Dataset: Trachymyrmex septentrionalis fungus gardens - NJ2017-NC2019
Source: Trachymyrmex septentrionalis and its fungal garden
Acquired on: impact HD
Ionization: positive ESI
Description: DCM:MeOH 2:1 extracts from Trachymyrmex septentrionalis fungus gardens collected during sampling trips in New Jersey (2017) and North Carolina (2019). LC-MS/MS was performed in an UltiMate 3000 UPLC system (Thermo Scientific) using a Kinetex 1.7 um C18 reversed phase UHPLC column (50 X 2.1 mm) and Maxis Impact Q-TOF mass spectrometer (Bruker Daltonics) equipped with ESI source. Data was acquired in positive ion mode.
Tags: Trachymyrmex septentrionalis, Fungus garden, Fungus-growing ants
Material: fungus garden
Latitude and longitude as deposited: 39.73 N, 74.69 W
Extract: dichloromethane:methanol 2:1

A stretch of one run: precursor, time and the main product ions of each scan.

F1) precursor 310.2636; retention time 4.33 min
MAIN PEAKS:
138.1040 / 264.2556 / 310.2632
OTHER PEAKS:
79.0230 / 93.0411 / 95.0567 / 139.1083 / 182.0976 / 210.2036 / 248.2222 / 250.2381 / 265.2587 / 266.2349 / 292.2513

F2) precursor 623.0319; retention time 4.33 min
MAIN PEAKS:
477.9847 / 540.0039 / 558.0148 / 623.0317
OTHER PEAKS:
289.9310 / 331.9436 / 351.9511 / 393.9634 / 413.9712 / 415.9662 / 455.9825 / 457.9783 / 475.9909 / 541.0077

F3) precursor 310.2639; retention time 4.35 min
MAIN PEAKS:
138.1038 / 264.2557 / 310.2635
OTHER PEAKS:
81.0397 / 83.0554 / 96.0516 / 139.1088 / 182.1002 / 209.1023 / 210.2042 / 250.2390 / 265.2586 / 266.2357 / 292.2523

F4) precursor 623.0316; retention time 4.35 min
MAIN PEAKS:
477.9859 / 540.0035 / 558.0155 / 623.0319
OTHER PEAKS:
289.9306 / 331.9445 / 351.9512 / 393.9640 / 413.9727 / 415.9672 / 455.9829 / 457.9799 / 475.9909 / 541.0051

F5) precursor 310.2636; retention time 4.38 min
MAIN PEAKS:
138.1043 / 196.1878 / 264.2548 / 310.2632
OTHER PEAKS:
91.0253 / 93.0404 / 95.0567 / 105.0416 / 133.0762 / 150.1063 / 159.0964 / 175.0920 / 250.2386 / 265.2579

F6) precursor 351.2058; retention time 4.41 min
MAIN PEAKS:
207.0821
OTHER PEAKS:
107.0565 / 131.0606 / 147.0932 / 161.1106 / 163.0883 / 179.0466 / 208.0838 / 221.0979 / 222.1079 / 263.1131 / 275.1870 / 349.1899 / 351.2071

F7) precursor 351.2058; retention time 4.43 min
MAIN PEAKS:
207.0813
OTHER PEAKS:
119.0574 / 121.0766 / 147.0942 / 149.0726 / 159.0949 / 163.0897 / 193.1053 / 208.0849 / 222.1089 / 263.1099 / 291.1433 / 349.1917 / 351.2037

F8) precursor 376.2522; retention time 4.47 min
MAIN PEAKS:
292.1901 / 302.1755 / 376.2515
OTHER PEAKS:
126.0295 / 208.1282 / 209.1116 / 210.0967 / 218.1120 / 219.0984 / 275.1639 / 293.1761 / 294.1783 / 303.1785 / 358.2432

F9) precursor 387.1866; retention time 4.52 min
MAIN PEAKS:
174.9954 / 331.1200
OTHER PEAKS:
83.0185 / 119.0248 / 129.0466 / 147.0950 / 175.9975 / 181.0044 / 193.0085 / 227.0306 / 231.0618 / 275.0552 / 332.1266

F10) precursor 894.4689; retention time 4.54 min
MAIN PEAKS:
228.0865 / 256.0836 / 274.0951 / 292.1071
OTHER PEAKS:
120.0548 / 166.0657 / 229.0897 / 275.0984 / 310.1175 / 403.2928 / 419.2895 / 421.3047 / 437.3006 / 465.2956

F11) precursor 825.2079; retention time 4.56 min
MAIN PEAKS:
147.0210 / 437.1892
OTHER PEAKS:
119.0222 / 148.0236 / 184.0506 / 287.0451 / 333.1966 / 335.2099 / 336.2144 / 349.1908 / 350.1940 / 351.2046 / 438.1923 / 823.4569

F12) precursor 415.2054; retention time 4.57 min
MAIN PEAKS:
119.0596
OTHER PEAKS:
91.0261 / 107.0579 / 108.0613 / 111.0163 / 120.0626 / 121.0741 / 133.0399 / 133.0764 / 135.0571 / 145.0773 / 413.2220 / 413.2639

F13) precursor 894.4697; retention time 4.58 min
MAIN PEAKS:
166.0653 / 184.0543 / 228.0865 / 256.0831 / 274.0960 / 292.1059 / 437.1896
OTHER PEAKS:
229.0881 / 250.0953 / 275.0963 / 310.1170 / 421.3038 / 438.1915 / 465.2948

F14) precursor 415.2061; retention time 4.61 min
MAIN PEAKS:
119.0591
OTHER PEAKS:
91.0251 / 95.0591 / 105.0430 / 107.0585 / 120.0616 / 123.0544 / 123.0913 / 135.0558 / 167.0859 / 175.0919 / 227.1610 / 413.2218 / 415.2084

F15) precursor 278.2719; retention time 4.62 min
MAIN PEAKS:
278.2717
OTHER PEAKS:
67.0207 / 69.0371 / 79.0226 / 81.0387 / 83.0547 / 93.0402 / 95.0565 / 96.0596 / 109.0738 / 112.0854 / 126.1028 / 154.1371 / 168.1541

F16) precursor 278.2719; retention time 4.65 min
MAIN PEAKS:
278.2719
OTHER PEAKS:
67.0206 / 69.0373 / 79.0229 / 81.0388 / 83.0545 / 93.0407 / 95.0562 / 96.0600 / 109.0739 / 112.0855 / 123.0922 / 154.1369 / 168.1545

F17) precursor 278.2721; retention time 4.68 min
MAIN PEAKS:
278.2721
OTHER PEAKS:
67.0207 / 69.0363 / 79.0228 / 81.0389 / 83.0542 / 93.0407 / 95.0562 / 97.0719 / 109.0741 / 112.0852 / 123.0913 / 154.1373 / 168.1532

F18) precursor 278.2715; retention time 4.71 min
MAIN PEAKS:
278.2726
OTHER PEAKS:
79.0231 / 81.0391 / 91.0241 / 93.0421 / 95.0566 / 96.0586 / 105.0423 / 107.0585 / 109.0744 / 152.1208 / 154.1381 / 161.1088 / 182.1698

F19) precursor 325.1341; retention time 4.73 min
MAIN PEAKS:
103.0260 / 131.0248 / 203.0528 / 307.1214
OTHER PEAKS:
91.0245 / 105.0428 / 129.0451 / 132.0288 / 147.0584 / 149.0005 / 163.0161 / 167.0130 / 175.0551 / 221.0648

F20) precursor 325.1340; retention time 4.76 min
MAIN PEAKS:
103.0264 / 131.0249 / 203.0524 / 307.1217
OTHER PEAKS:
91.0249 / 105.0418 / 107.0577 / 132.0296 / 147.0573 / 160.0290 / 167.0124 / 175.0547 / 221.0643 / 255.0882

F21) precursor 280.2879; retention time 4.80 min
MAIN PEAKS:
280.2877
OTHER PEAKS:
67.0204 / 79.0223 / 81.0387 / 83.0542 / 95.0567 / 97.0719 / 109.0742 / 112.0848 / 126.1011 / 156.1527 / 157.1570 / 170.1696 / 278.2718

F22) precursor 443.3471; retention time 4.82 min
MAIN PEAKS:
95.0565 / 109.0734 / 133.0768 / 145.0779 / 147.0946 / 175.0923 / 191.0882 / 285.1740 / 287.1894 / 381.3075 / 399.3201 / 400.3230 / 425.3360 / 443.3466

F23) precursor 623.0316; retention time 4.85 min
MAIN PEAKS:
477.9857 / 540.0042 / 558.0157 / 623.0309
OTHER PEAKS:
280.2877 / 289.9320 / 331.9433 / 351.9510 / 393.9644 / 413.9703 / 415.9673 / 455.9827 / 475.9897 / 541.0057

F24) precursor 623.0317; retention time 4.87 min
MAIN PEAKS:
477.9854 / 540.0042 / 558.0149 / 623.0314
OTHER PEAKS:
280.2878 / 289.9315 / 331.9445 / 351.9531 / 393.9648 / 413.9725 / 415.9663 / 455.9835 / 475.9898 / 541.0075

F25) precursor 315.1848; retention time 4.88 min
MAIN PEAKS:
187.0927
OTHER PEAKS:
131.0608 / 145.0416 / 147.0577 / 157.0430 / 171.0598 / 173.0751 / 188.0959 / 199.0940 / 209.1153 / 213.1107 / 227.1269 / 269.1767 / 315.1850

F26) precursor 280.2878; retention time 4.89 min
MAIN PEAKS:
280.2875
OTHER PEAKS:
67.0209 / 69.0369 / 81.0388 / 83.0545 / 93.0407 / 95.0563 / 97.0721 / 109.0741 / 112.0854 / 126.1031 / 156.1528 / 157.1566 / 170.1702

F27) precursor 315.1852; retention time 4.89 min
MAIN PEAKS:
187.0928
OTHER PEAKS:
131.0609 / 145.0417 / 147.0575 / 157.0436 / 171.0599 / 173.0754 / 188.0961 / 199.0934 / 209.1163 / 213.1103 / 227.1273 / 269.1777 / 315.1857

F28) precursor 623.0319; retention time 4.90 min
MAIN PEAKS:
477.9855 / 540.0045 / 558.0165 / 623.0325
OTHER PEAKS:
280.2885 / 331.9425 / 351.9529 / 393.9632 / 413.9705 / 415.9676 / 455.9842 / 457.9796 / 475.9898 / 541.0068

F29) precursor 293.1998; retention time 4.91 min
MAIN PEAKS:
293.1989
OTHER PEAKS:
81.0392 / 91.0229 / 93.0406 / 105.0427 / 107.0578 / 119.0612 / 121.0405 / 131.0600 / 151.0891 / 165.1066 / 177.1068 / 233.1390 / 249.1686

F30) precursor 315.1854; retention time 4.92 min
MAIN PEAKS:
187.0928
OTHER PEAKS:
131.0612 / 145.0418 / 147.0575 / 157.0431 / 171.0600 / 173.0757 / 188.0962 / 199.0935 / 209.1153 / 213.1105 / 227.1265 / 269.1769 / 315.1852

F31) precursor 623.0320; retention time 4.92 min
MAIN PEAKS:
477.9859 / 540.0038 / 558.0157 / 623.0330
OTHER PEAKS:
289.9324 / 331.9447 / 351.9528 / 393.9648 / 413.9695 / 415.9666 / 455.9836 / 457.9776 / 475.9891 / 541.0087

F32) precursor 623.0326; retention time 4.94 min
MAIN PEAKS:
477.9855 / 540.0049 / 558.0161 / 623.0325
OTHER PEAKS:
289.9301 / 331.9442 / 351.9517 / 393.9641 / 413.9723 / 415.9696 / 455.9827 / 457.9799 / 475.9896 / 541.0042

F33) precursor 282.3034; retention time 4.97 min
MAIN PEAKS:
282.3034
OTHER PEAKS:
69.0367 / 81.0381 / 83.0541 / 95.0566 / 97.0722 / 114.1013 / 115.1045 / 128.1182 / 156.1528 / 157.1582 / 170.1703 / 171.1735 / 280.2870

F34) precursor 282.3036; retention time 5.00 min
MAIN PEAKS:
282.3032
OTHER PEAKS:
69.0370 / 83.0546 / 95.0560 / 97.0725 / 111.0894 / 114.1012 / 128.1184 / 156.1527 / 157.1556 / 170.1696 / 280.2878

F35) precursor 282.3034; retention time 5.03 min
MAIN PEAKS:
282.3034
OTHER PEAKS:
69.0363 / 81.0391 / 83.0546 / 95.0564 / 97.0726 / 111.0897 / 114.1011 / 115.1040 / 128.1186 / 156.1530 / 157.1548 / 170.1698 / 280.2872

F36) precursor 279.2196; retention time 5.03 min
MAIN PEAKS:
69.0368 / 81.0381 / 83.0547 / 95.0568 / 114.1008 / 156.1531
OTHER PEAKS:
67.0207 / 96.0604 / 97.0733 / 107.0595 / 109.0731 / 128.1178 / 131.0609 / 135.0929

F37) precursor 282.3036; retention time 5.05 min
MAIN PEAKS:
282.3032
OTHER PEAKS:
69.0366 / 81.0387 / 83.0550 / 95.0563 / 97.0723 / 111.0889 / 114.1008 / 128.1180 / 142.1367 / 156.1530 / 157.1552 / 170.1689 / 280.2867

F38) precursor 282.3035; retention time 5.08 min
MAIN PEAKS:
156.1526 / 282.3040
OTHER PEAKS:
67.0198 / 69.0370 / 79.0231 / 81.0384 / 83.0551 / 95.0566 / 96.0611 / 97.0712 / 114.1019 / 128.1193 / 170.1701 / 280.2880

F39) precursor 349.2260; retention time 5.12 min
MAIN PEAKS:
147.0210 / 349.2261
OTHER PEAKS:
93.0406 / 100.0012 / 107.0606 / 119.0230 / 135.0938 / 143.0627 / 234.0967 / 347.2083

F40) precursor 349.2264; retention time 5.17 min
MAIN PEAKS:
349.2270
OTHER PEAKS:
95.0550 / 121.0773 / 131.0598 / 163.0936 / 171.0966 / 177.1031 / 195.0814 / 234.0990 / 249.1313 / 320.1781 / 347.2126 / 347.2509

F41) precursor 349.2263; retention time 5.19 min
MAIN PEAKS:
349.2260
OTHER PEAKS:
123.0923 / 195.0808 / 211.1344 / 217.0624 / 255.2203 / 347.1353 / 347.2490

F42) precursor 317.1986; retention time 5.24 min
MAIN PEAKS:
317.1991
OTHER PEAKS:
81.0382 / 91.0235 / 105.0413 / 109.0732 / 147.0946 / 149.0744 / 161.0739 / 161.1121 / 175.0903 / 185.1133 / 199.1019 / 225.1445 / 271.1927

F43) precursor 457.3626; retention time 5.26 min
MAIN PEAKS:
457.3637
OTHER PEAKS:
95.0562 / 109.0743 / 121.0751 / 123.0911 / 133.0768 / 135.0930 / 159.0958 / 175.0925 / 175.1279 / 177.1436 / 189.1455 / 303.2209 / 439.3509

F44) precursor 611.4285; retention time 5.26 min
MAIN PEAKS:
317.1972 / 609.2654
OTHER PEAKS:
121.0751 / 145.0780 / 251.1085 / 299.1889 / 318.2030 / 319.2124 / 549.2142 / 549.2474 / 550.2173 / 551.2383 / 609.3575 / 609.3966

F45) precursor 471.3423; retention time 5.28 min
MAIN PEAKS:
175.1270 / 189.1453 / 217.1421 / 235.1537 / 317.2027 / 468.2978 / 469.3247 / 471.3412
OTHER PEAKS:
95.0567 / 121.0763 / 133.0771 / 135.0931 / 149.1105 / 468.7966

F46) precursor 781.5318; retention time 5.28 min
MAIN PEAKS:
781.5320
OTHER PEAKS:
133.0612 / 184.0553 / 317.1984 / 321.2284 / 322.2347 / 481.2872 / 481.3179 / 483.3040 / 484.3111 / 484.3418 / 485.3199 / 778.4313 / 779.4633

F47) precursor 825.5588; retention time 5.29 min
MAIN PEAKS:
825.5586
OTHER PEAKS:
149.0727 / 184.0550 / 227.1126 / 245.1214 / 313.2608 / 349.2271 / 483.3600 / 497.2865 / 509.3167 / 527.1987 / 822.5443 / 823.4589 / 823.5703

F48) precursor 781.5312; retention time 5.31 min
MAIN PEAKS:
781.5308
OTHER PEAKS:
121.0754 / 184.0539 / 321.2283 / 349.2273 / 465.3005 / 466.2885 / 467.3051 / 481.2906 / 481.3201 / 483.3031 / 763.5115 / 778.4553 / 779.4588

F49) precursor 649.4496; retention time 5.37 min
MAIN PEAKS:
184.0545 / 649.4507
OTHER PEAKS:
133.0783 / 207.0859 / 255.1938 / 299.1880 / 301.2076 / 315.1870 / 317.2002 / 319.2111 / 331.1811 / 351.2386 / 371.2006 / 647.3827

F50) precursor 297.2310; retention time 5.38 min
MAIN PEAKS:
95.0560 / 153.1048 / 169.1388 / 183.1184
OTHER PEAKS:
79.0233 / 81.0381 / 93.0405 / 107.0581 / 109.0744 / 121.0745 / 135.0943 / 145.0792 / 149.1092 / 251.2224

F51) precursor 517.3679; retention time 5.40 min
MAIN PEAKS:
517.3634
OTHER PEAKS:
93.0414 / 95.0571 / 109.0728 / 121.0754 / 123.0885 / 131.0593 / 133.0769 / 175.1255 / 191.1240 / 237.1308 / 514.3763 / 515.2467 / 515.3347

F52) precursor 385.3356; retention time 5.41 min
MAIN PEAKS:
268.2868 / 292.2899 / 310.3000
OTHER PEAKS:
95.0569 / 97.0362 / 97.0724 / 101.0422 / 107.0590 / 109.0733 / 149.1104 / 269.2899 / 293.2850 / 311.2997 / 385.3340

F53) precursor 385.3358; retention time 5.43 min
MAIN PEAKS:
268.2874 / 292.2886 / 310.2994
OTHER PEAKS:
83.0552 / 95.0565 / 96.0526 / 97.0361 / 97.0724 / 103.0217 / 109.0738 / 269.2905 / 293.2724 / 311.2987 / 385.3353

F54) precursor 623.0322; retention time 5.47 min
MAIN PEAKS:
477.9851 / 540.0048 / 558.0166 / 623.0318
OTHER PEAKS:
289.9304 / 331.9447 / 351.9519 / 393.9659 / 413.9727 / 415.9672 / 455.9831 / 457.9803 / 475.9915 / 541.0070

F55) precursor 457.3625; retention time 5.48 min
MAIN PEAKS:
455.3482 / 457.3615
OTHER PEAKS:
95.0565 / 109.0742 / 119.0593 / 121.0760 / 133.0770 / 135.0930 / 161.1113 / 175.1280 / 189.1449 / 191.1598 / 203.1617 / 207.1577

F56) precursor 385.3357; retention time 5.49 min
MAIN PEAKS:
268.2866 / 292.2887 / 310.2989
OTHER PEAKS:
83.0546 / 95.0560 / 97.0358 / 97.0718 / 109.0739 / 111.0902 / 149.1100 / 269.2904 / 293.2760 / 311.2974 / 385.3350

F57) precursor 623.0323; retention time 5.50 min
MAIN PEAKS:
477.9864 / 540.0037 / 558.0159 / 623.0316
OTHER PEAKS:
289.9323 / 331.9434 / 351.9515 / 353.9470 / 393.9629 / 413.9725 / 415.9677 / 455.9823 / 475.9899 / 541.0059

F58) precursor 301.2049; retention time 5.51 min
MAIN PEAKS:
131.0610 / 133.0771 / 159.0963 / 173.1121
OTHER PEAKS:
109.0740 / 117.0424 / 129.0448 / 135.0923 / 143.0650 / 145.0770 / 147.0947 / 155.0628 / 161.1092 / 185.1093

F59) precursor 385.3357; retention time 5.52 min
MAIN PEAKS:
268.2867 / 292.2894 / 310.2997
OTHER PEAKS:
83.0546 / 95.0564 / 97.0361 / 97.0725 / 109.0752 / 149.1101 / 269.2900 / 282.3052 / 293.2762 / 311.2993 / 385.3365

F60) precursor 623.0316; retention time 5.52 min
MAIN PEAKS:
477.9864 / 540.0049 / 558.0153 / 623.0322
OTHER PEAKS:
289.9335 / 331.9445 / 351.9509 / 393.9655 / 413.9712 / 415.9678 / 455.9836 / 457.9787 / 475.9898 / 541.0090

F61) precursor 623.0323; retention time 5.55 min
MAIN PEAKS:
477.9850 / 540.0040 / 558.0155 / 623.0322
OTHER PEAKS:
289.9290 / 331.9442 / 351.9522 / 393.9651 / 413.9711 / 415.9675 / 455.9835 / 457.9790 / 475.9877 / 541.0069

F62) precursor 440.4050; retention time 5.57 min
MAIN PEAKS:
283.2508 / 340.3121 / 440.4044
OTHER PEAKS:
95.0567 / 102.0635 / 121.0760 / 123.0907 / 135.0935 / 147.0932 / 159.0957 / 233.1753 / 284.2539 / 300.2779 / 341.3150

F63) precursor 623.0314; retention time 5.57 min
MAIN PEAKS:
477.9855 / 540.0038 / 558.0158 / 623.0316
OTHER PEAKS:
289.9330 / 331.9437 / 351.9520 / 393.9636 / 413.9706 / 415.9663 / 455.9815 / 457.9794 / 475.9891 / 541.0058

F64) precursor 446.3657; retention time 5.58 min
MAIN PEAKS:
95.0571 / 109.0737 / 135.0928 / 145.0780 / 147.0953 / 157.0823 / 159.0946 / 161.1114 / 175.0923 / 191.0879 / 287.1879 / 409.3413 / 427.3520 / 446.3642

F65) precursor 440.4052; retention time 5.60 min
MAIN PEAKS:
283.2509 / 340.3117 / 341.3152 / 440.4019
OTHER PEAKS:
102.0626 / 109.0741 / 121.0755 / 135.0939 / 159.0953 / 189.1440 / 215.1628 / 233.1747 / 284.2543 / 300.2796

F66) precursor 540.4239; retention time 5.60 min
MAIN PEAKS:
283.2515 / 340.3121 / 341.3159 / 540.4235
OTHER PEAKS:
81.0382 / 102.0628 / 123.0910 / 284.2519 / 300.2786 / 342.3189 / 366.3275

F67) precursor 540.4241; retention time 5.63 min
MAIN PEAKS:
283.2509 / 340.3122
OTHER PEAKS:
81.0389 / 102.0630 / 123.0915 / 124.0953 / 284.2543 / 300.2784 / 341.3159 / 342.3196 / 366.3278 / 540.4235

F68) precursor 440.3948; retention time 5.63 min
MAIN PEAKS:
121.0755 / 233.1757 / 283.2512 / 340.3118
OTHER PEAKS:
107.0583 / 109.0742 / 123.0912 / 133.0766 / 135.0926 / 147.0939 / 161.1105 / 175.1282 / 284.2558 / 341.3159

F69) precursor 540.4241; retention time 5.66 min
MAIN PEAKS:
283.2512 / 340.3120 / 341.3157 / 540.4235
OTHER PEAKS:
81.0388 / 95.0567 / 102.0628 / 123.0919 / 124.0948 / 284.2588 / 300.2799 / 342.3163 / 366.3304

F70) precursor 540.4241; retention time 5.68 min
MAIN PEAKS:
283.2508 / 340.3120
OTHER PEAKS:
81.0389 / 102.0635 / 123.0909 / 284.2542 / 341.3147 / 342.3189 / 366.3264 / 540.4224

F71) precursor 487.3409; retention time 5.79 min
MAIN PEAKS:
423.3199 / 469.3271 / 470.3308
OTHER PEAKS:
121.0759 / 137.1084 / 285.1731 / 331.1842 / 340.2652 / 381.2737 / 381.3074 / 424.3238 / 427.3151 / 441.3305 / 471.3339

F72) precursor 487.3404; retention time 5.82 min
MAIN PEAKS:
423.3208 / 469.3265 / 470.3317
OTHER PEAKS:
109.0742 / 123.0921 / 135.0941 / 285.1715 / 331.1818 / 353.2775 / 381.3101 / 424.3228 / 427.3197 / 471.3351 / 485.3558

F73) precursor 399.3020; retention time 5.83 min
MAIN PEAKS:
399.3015
OTHER PEAKS:
95.0556 / 121.0773 / 123.0910 / 161.1085 / 187.0916 / 198.1210 / 205.1035 / 311.2831 / 340.3492 / 396.3549

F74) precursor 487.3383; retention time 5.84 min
MAIN PEAKS:
423.3199 / 469.3279 / 470.3307
OTHER PEAKS:
137.1084 / 189.1454 / 285.1735 / 381.3076 / 424.3239 / 425.3328 / 427.3140 / 441.3322 / 471.3304 / 485.3237 / 485.3556

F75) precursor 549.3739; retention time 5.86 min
MAIN PEAKS:
549.3731
OTHER PEAKS:
81.0394 / 97.0735 / 109.0736 / 118.0582 / 184.0543 / 195.0822 / 251.1118 / 319.2151 / 437.3536 / 455.3681 / 509.3351 / 510.3222 / 547.3577

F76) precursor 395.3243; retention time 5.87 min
MAIN PEAKS:
69.0370 / 83.0544 / 145.0780 / 157.0804 / 159.0951 / 171.0959 / 183.0973 / 195.0993 / 197.1145 / 199.1305 / 211.1295 / 213.1464 / 251.1657 / 253.1828

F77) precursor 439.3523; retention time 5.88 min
MAIN PEAKS:
135.0925 / 189.1450 / 191.1600 / 203.1614
OTHER PEAKS:
119.0596 / 121.0744 / 133.0779 / 147.0933 / 149.1098 / 161.1112 / 201.1457 / 204.1652 / 205.1768 / 249.1698

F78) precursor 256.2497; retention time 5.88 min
MAIN PEAKS:
256.2496
OTHER PEAKS:
88.0456 / 102.0628 / 114.0635

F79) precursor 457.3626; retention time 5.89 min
MAIN PEAKS:
95.0561 / 119.0590 / 121.0754 / 135.0931 / 147.0939 / 149.1100 / 163.1270 / 177.1434 / 189.1446 / 191.1608 / 203.1623 / 231.1971 / 411.3548 / 412.3595

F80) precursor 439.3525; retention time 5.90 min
MAIN PEAKS:
189.1450 / 191.1604 / 203.1620
OTHER PEAKS:
95.0563 / 109.0734 / 121.0755 / 133.0773 / 135.0926 / 147.0944 / 149.1097 / 161.1112 / 163.1265 / 204.1647 / 205.1782

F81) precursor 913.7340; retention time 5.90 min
MAIN PEAKS:
191.1608 / 203.1609 / 249.1713 / 411.3559 / 412.3592 / 439.3519 / 440.3559
OTHER PEAKS:
163.1270 / 189.1438 / 192.1647 / 205.1770 / 217.1789 / 393.3460 / 457.3631

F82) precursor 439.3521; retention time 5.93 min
MAIN PEAKS:
189.1449 / 191.1608 / 203.1619
OTHER PEAKS:
107.0577 / 109.0735 / 121.0752 / 133.0771 / 135.0923 / 147.0938 / 149.1102 / 163.1269 / 201.1460 / 204.1646 / 205.1772

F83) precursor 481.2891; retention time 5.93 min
MAIN PEAKS:
355.2162 / 481.2887
OTHER PEAKS:
140.0484 / 168.0435 / 356.2200 / 357.2243 / 373.2281 / 479.3131 / 479.3431

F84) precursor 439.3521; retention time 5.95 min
MAIN PEAKS:
135.0932 / 147.0939 / 189.1448 / 191.1608 / 203.1615 / 205.1766
OTHER PEAKS:
95.0562 / 109.0741 / 119.0595 / 121.0750 / 133.0769 / 149.1098 / 161.1110 / 204.1656

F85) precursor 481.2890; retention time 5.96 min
MAIN PEAKS:
355.2166 / 481.2892
OTHER PEAKS:
140.0481 / 168.0449 / 356.2198 / 373.2291 / 479.3452

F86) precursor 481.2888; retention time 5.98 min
MAIN PEAKS:
355.2164 / 481.2890
OTHER PEAKS:
69.0368 / 97.0351 / 140.0467 / 161.0764 / 165.0686 / 168.0447 / 169.0493 / 356.2202 / 357.2253 / 373.2265 / 478.3334 / 479.3436

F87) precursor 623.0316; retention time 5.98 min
MAIN PEAKS:
477.9861 / 540.0034 / 558.0139 / 623.0318
OTHER PEAKS:
331.9448 / 351.9525 / 393.9644 / 413.9700 / 415.9677 / 455.9828 / 475.9890 / 538.2548 / 541.0054 / 565.2433

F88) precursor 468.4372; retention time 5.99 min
MAIN PEAKS:
311.2845 / 368.3442 / 468.4373
OTHER PEAKS:
102.0632 / 312.2881 / 328.3129 / 329.3138 / 369.3475 / 370.3506 / 412.3704 / 449.2970 / 465.2967 / 465.3309 / 466.3333

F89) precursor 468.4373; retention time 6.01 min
MAIN PEAKS:
311.2842 / 368.3444 / 468.4367
OTHER PEAKS:
95.0568 / 102.0633 / 123.0910 / 312.2889 / 313.2911 / 328.3112 / 369.3494 / 370.3523 / 453.3319 / 465.3289 / 466.3328

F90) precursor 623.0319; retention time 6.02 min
MAIN PEAKS:
477.9861 / 540.0043 / 558.0161 / 623.0318
OTHER PEAKS:
331.9458 / 351.9511 / 393.9635 / 413.9697 / 415.9671 / 455.9844 / 475.9906 / 538.2554 / 541.0051 / 565.2420

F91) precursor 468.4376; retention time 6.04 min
MAIN PEAKS:
311.2846 / 368.3443 / 369.3476 / 468.4364
OTHER PEAKS:
84.0505 / 102.0629 / 123.0914 / 312.2870 / 328.3092 / 370.3515 / 453.3328 / 454.3399 / 465.3409 / 466.3353
